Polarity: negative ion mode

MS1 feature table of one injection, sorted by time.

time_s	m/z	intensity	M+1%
19	142.945	4.1e0	-
19	148.904	4.1e0	-
19	134.866	2.0e0	-
20	173.873	1.8e1	-
20	429.789	6.1e0	-
20	183.017	1.8e1	-
20	134.986	8.1e0	-
20	114.940	3.0e0	-
20	219.874	3.0e0	-
20	391.778	3.0e0	-
21	152.896	6.1e0	-
21	180.896	5.1e0	-
21	215.865	4.1e0	-
22	263.862	1.4e1	-
22	146.892	5.1e0	-
22	171.871	4.1e0	-
22	194.913	4.1e0	-
22	303.822	2.0e0	-
23	206.975	1.5e1	-
23	118.995	8.1e0	-
23	537.714	3.0e0	-
24	538.737	2.0e0	-
25	190.931	2.4e1	-
25	103.926	1.3e1	-
25	217.865	1.0e1	-
25	178.851	4.1e0	-
25	275.028	4.1e0	-
26	178.975	8.1e0	-
26	145.937	9.1e0	-
26	144.890	4.5e0	-
28	210.945	4.1e0	-
29	134.988	1.2e1	-
29	353.853	3.0e0	-
29	118.997	6.1e0	-
30	174.879	8.1e0	-
30	455.763	2.0e0	-
30	190.928	1.7e1	-
31	162.983	1.4e1	-
31	162.892	1.0e1	-
32	115.923	5.1e0	-
32	537.683	2.0e0	-
32	156.899	6.3e0	-
33	160.904	9.1e0	-
33	132.861	2.0e0	-
35	116.929	2.7e1	-
35	117.930	7.1e0	-
35	118.989	5.1e0	-
36	262.866	1.0e1	-
36	165.910	4.1e0	-
36	186.880	4.1e0	-
36	234.914	3.0e0	-
37	137.009	4.3e1	-
37	145.937	8.1e0	-
37	215.872	3.0e0	-
38	307.862	6.1e0	-
38	456.743	3.0e0	-
39	206.976	2.0e1	-
39	146.942	1.4e1	-
39	103.919	1.3e1	-
40	134.995	1.2e1	-
40	100.934	5.1e0	-
40	117.931	5.8e0	-
43	115.991	3.7e1	-
43	616.902	4.1e1	-
43	418.898	3.5e1	-
43	228.971	2.2e1	-
43	101.943	1.1e1	-
44	290.936	3.5e1	-
44	730.909	1.3e1	-
48	844.789	4.5e1	-
51	504.758	3.9e1	-
52	124.984	2.4e1	-
52	605.000	2.1e1	-
53	804.089	1.6e1	-
54	722.937	1.6e1	-
55	360.726	4.3e1	-
55	549.046	4.3e1	-
56	702.084	2.9e1	-
56	261.079	2.8e1	-
57	135.922	3.4e1	-
57	117.019	3.1e1	-
57	837.060	4.5e1	-
57	817.063	4.2e1	-
57	129.021	3.7e1	-
57	117.022	3.2e1	-
58	741.126	4.5e1	-
59	362.718	4.4e1	-
59	549.052	3.3e1	-
59	589.971	3.0e1	-
59	1226.981	1.5e1	-
60	173.011	2.9e1	-
60	712.926	2.1e1	-
60	614.954	2.5e1	-
60	479.036	1.2e1	-
61	194.930	4.3e1	-
61	615.966	1.0e1	-
61	567.042	4.1e1	-
61	101.026	1.5e1	-
62	247.846	3.8e1	-
62	628.919	2.5e1	-
62	607.079	1.8e1	-
62	528.047	1.7e1	-
62	463.043	1.9e1	-
63	589.964	2.2e1	-
63	103.920	1.1e1	-
63	323.036	3.3e1	-
64	142.999	4.4e1	-
64	168.891	2.3e1	-
64	268.915	1.9e1	-
64	602.125	1.9e1	-
64	129.022	1.5e1	-
64	620.016	3.0e1	-
64	737.052	1.7e1	-
65	286.809	3.8e1	-
65	179.055	3.6e1	-
65	618.965	2.3e1	-
65	399.951	1.9e1	-
65	239.908	1.1e1	-
65	111.013	1.0e1	-
66	566.166	2.1e1	-
66	324.896	2.1e1	-
67	152.899	2.6e1	-
67	639.089	1.4e1	-
67	134.869	1.4e1	-
68	559.951	1.1e1	-
68	136.867	6.1e0	-
68	655.050	1.0e1	-
69	137.009	4.1e1	-
69	295.906	1.5e1	-
69	297.929	1.1e1	-
70	403.982	1.2e1	-
70	341.925	7.1e0	-
71	116.928	2.9e1	-
71	296.923	1.1e1	-
71	116.010	8.1e0	-
71	268.912	1.0e1	-
72	189.005	2.0e1	-
72	244.939	8.7e0	-
72	151.888	8.1e0	-
72	176.026	1.1e1	-
73	281.089	8.5e0	-
73	112.991	1.9e1	-
73	236.891	1.1e1	-
74	401.958	3.7e1	-
74	112.988	1.7e1	-
74	173.012	1.6e1	-
74	618.973	1.5e1	-
74	402.982	1.2e1	-
74	111.007	8.1e0	-
74	103.926	6.8e0	-
74	344.039	4.1e1	-
74	145.010	1.2e1	-
75	272.088	3.0e1	-
75	602.998	2.0e1	-
75	132.872	7.1e0	-
75	134.866	1.1e1	-
76	116.928	3.1e1	-
76	307.085	1.7e1	-
76	162.891	1.1e1	-
76	295.901	1.3e1	-
77	606.061	1.6e1	-
77	281.960	6.1e0	-
78	833.988	1.8e1	-
78	159.895	8.1e0	-
78	210.895	7.1e0	-
78	194.916	5.1e0	-
78	604.043	1.9e1	-
78	163.064	1.1e1	-
78	186.861	7.1e0	-
79	143.047	2.0e1	-
79	307.079	2.2e1	-
79	288.068	1.5e1	-
79	805.015	1.3e1	-
79	359.500	7.1e0	-
80	560.988	1.5e1	-
81	703.078	4.4e1	-
81	268.903	1.1e1	-
81	226.880	2.0e1	-
81	890.959	1.9e1	-
81	1117.019	1.0e1	-
82	152.896	3.3e1	-
82	330.982	1.5e1	-
82	660.811	1.2e1	-
82	320.952	5.1e0	-
82	459.963	1.7e1	-
82	535.034	1.0e1	-
83	180.002	2.5e1	-
83	1155.004	2.0e1	-
83	602.981	1.5e1	-
83	345.806	9.5e0	-
84	691.024	4.3e1	-
84	765.977	3.0e1	-
84	116.929	2.9e1	-
84	400.003	1.7e1	-
84	540.910	1.5e1	-
84	808.973	1.3e1	-
84	869.955	3.9e1	-
84	807.949	3.1e1	-
84	452.949	2.9e1	-
84	357.178	2.1e1	-
84	836.978	2.0e1	-
84	527.939	1.9e1	-
84	145.052	1.9e1	-
84	687.998	1.7e1	-
84	546.865	1.6e1	-
84	510.913	1.5e1	-
85	195.978	4.1e1	-
85	1138.001	2.6e1	-
85	520.089	2.3e1	-
85	260.014	2.1e1	-
85	475.939	1.9e1	-
85	506.903	1.0e1	-
85	1135.017	3.9e1	-
85	241.006	3.9e1	-
85	115.922	1.1e1	-
85	1126.038	8.1e0	-
86	1056.162	3.8e1	-
86	1383.204	3.1e1	-
86	358.324	2.4e1	-
86	1384.171	2.3e1	-
86	1526.995	2.3e1	-
86	475.946	2.1e1	-
86	745.073	3.6e1	-
86	692.027	3.4e1	-
86	1691.292	3.0e1	129
86	458.949	2.2e1	-
86	819.011	2.1e1	-
86	359.233	2.0e1	-
86	359.778	1.9e1	-
86	168.896	1.9e1	-
86	778.978	1.6e1	-
86	134.980	1.3e1	-
86	1490.067	9.1e0	-
87	720.037	4.3e1	-
87	745.060	3.9e1	-
87	721.053	3.9e1	-
87	455.998	3.6e1	-
87	816.973	2.8e1	-
87	1797.160	1.5e1	116
87	163.987	1.2e1	-
87	842.931	1.1e1	-
87	1400.191	1.0e1	-
87	101.023	9.8e0	-
87	1080.073	2.7e1	-
88	1424.161	2.9e1	-
88	128.036	2.0e1	-
88	1155.041	1.7e1	-
88	183.016	1.1e1	-
88	864.952	8.1e0	-
88	254.082	2.9e1	-
88	452.955	2.4e1	-
88	1531.031	8.1e0	-
89	808.945	1.4e1	-
89	1175.056	1.7e1	-
89	261.016	1.5e1	-
89	210.094	1.4e1	-
89	805.959	9.1e0	-
90	1029.146	2.3e1	-
90	459.957	2.2e1	-
90	250.850	1.7e1	-
90	611.140	1.5e1	-
91	247.845	2.9e1	-
91	1198.154	2.6e1	-
91	226.879	2.0e1	-
91	639.094	1.7e1	-
91	360.531	1.2e1	-
91	970.189	3.2e1	-
91	179.884	2.4e1	-
91	807.923	2.3e1	-
91	900.092	1.7e1	-
91	840.132	1.6e1	-
91	891.168	1.5e1	-
92	359.628	1.7e1	-
92	620.008	1.4e1	-
92	116.930	2.6e1	-
92	360.160	2.2e1	-
92	481.920	1.1e1	-
93	767.003	1.6e1	-
93	168.893	3.2e1	-
93	688.024	2.4e1	-
93	1739.262	1.3e1	-
94	179.887	2.5e1	-
94	611.153	2.5e1	-
94	775.985	1.7e1	-
94	851.941	1.6e1	-
94	905.906	1.1e1	-
94	1526.993	2.9e1	-
94	602.960	2.1e1	-
94	1153.014	1.9e1	-
94	892.170	1.1e1	-
95	639.119	2.7e1	-
95	359.770	2.5e1	-
95	920.873	1.9e1	-
95	363.030	1.9e1	-
95	1382.136	1.7e1	-
95	843.930	1.1e1	-
95	1137.039	4.2e1	105
95	168.889	3.6e1	-
95	811.961	2.9e1	-
95	410.946	2.2e1	-
95	1507.099	1.0e1	-
96	1527.022	3.7e1	-
96	526.912	1.8e1	-
96	840.921	1.8e1	-
96	807.942	1.7e1	-
96	1533.043	1.4e1	-
96	128.932	1.2e1	-
96	780.966	1.0e1	-
96	504.922	9.9e0	-
96	1152.998	2.1e1	-
96	363.036	1.8e1	-
96	266.899	1.2e1	-
97	527.962	3.9e1	-
97	891.186	2.1e1	-
97	1531.009	1.9e1	-
97	105.960	8.1e0	-
97	1528.007	2.9e1	-
98	441.985	2.0e1	-
98	118.022	7.3e0	-
98	359.775	4.0e1	-
98	765.974	3.9e1	-
98	721.057	2.9e1	-
98	247.839	2.9e1	-
98	852.932	2.7e1	-
98	744.031	2.6e1	-
98	485.911	1.9e1	-
98	762.996	1.8e1	-
98	838.977	1.7e1	-
98	162.992	1.7e1	-
98	837.984	1.4e1	-
98	921.868	1.3e1	-
98	1513.020	1.2e1	-
98	812.983	1.1e1	-
98	662.091	9.1e0	-
99	101.027	2.1e1	-
99	457.959	2.1e1	-
99	292.992	1.4e1	-
99	762.153	1.1e1	-
99	1207.028	1.0e1	-
99	777.994	9.5e0	-
99	851.936	4.5e1	79
99	1093.145	3.7e1	-
99	1078.116	3.1e1	-
99	1210.973	2.8e1	93
99	359.621	2.8e1	-
99	163.063	2.2e1	-
99	1530.015	2.1e1	-
99	117.019	1.9e1	-
99	745.017	1.2e1	-
100	1489.044	4.4e1	-
100	1488.068	3.9e1	-
100	475.946	3.9e1	-
100	452.955	2.0e1	-
100	1492.062	1.7e1	-
100	378.007	1.4e1	-
100	1586.006	1.3e1	-
100	1568.007	1.3e1	-
100	1104.065	1.2e1	-
100	128.038	8.2e0	-
100	1098.074	3.1e1	-
100	1459.123	3.0e1	-
100	1227.020	2.3e1	-
100	164.969	1.9e1	-
100	891.172	1.8e1	-
100	1243.035	9.1e0	-
101	145.050	2.9e1	-
101	1689.281	2.3e1	125
101	163.983	2.0e1	-
101	555.007	1.0e1	-
101	481.913	7.6e0	-
101	851.924	3.0e1	-
101	721.072	2.5e1	-
101	145.054	2.4e1	-
101	734.086	2.3e1	-
101	1461.062	1.9e1	-
101	360.539	1.7e1	-
102	346.820	3.3e1	-
102	1529.026	3.2e1	-
102	688.023	2.8e1	-
102	363.029	2.4e1	-
102	320.963	1.9e1	-
102	1141.008	1.9e1	102
102	115.922	1.0e1	-
102	1688.266	3.8e1	-
102	872.936	1.7e1	-
102	1250.220	1.5e1	-
102	163.060	1.5e1	-
102	510.896	1.1e1	-
103	1127.017	3.0e1	-
104	1330.256	2.7e1	-
104	1153.008	1.8e1	-
104	360.142	1.6e1	-
104	430.944	1.0e1	-
104	1159.059	7.1e0	-
104	1329.219	4.0e1	-
104	1331.223	2.8e1	-
104	168.891	2.3e1	-
104	920.853	2.1e1	-
104	523.005	1.5e1	-
105	410.943	3.2e1	-
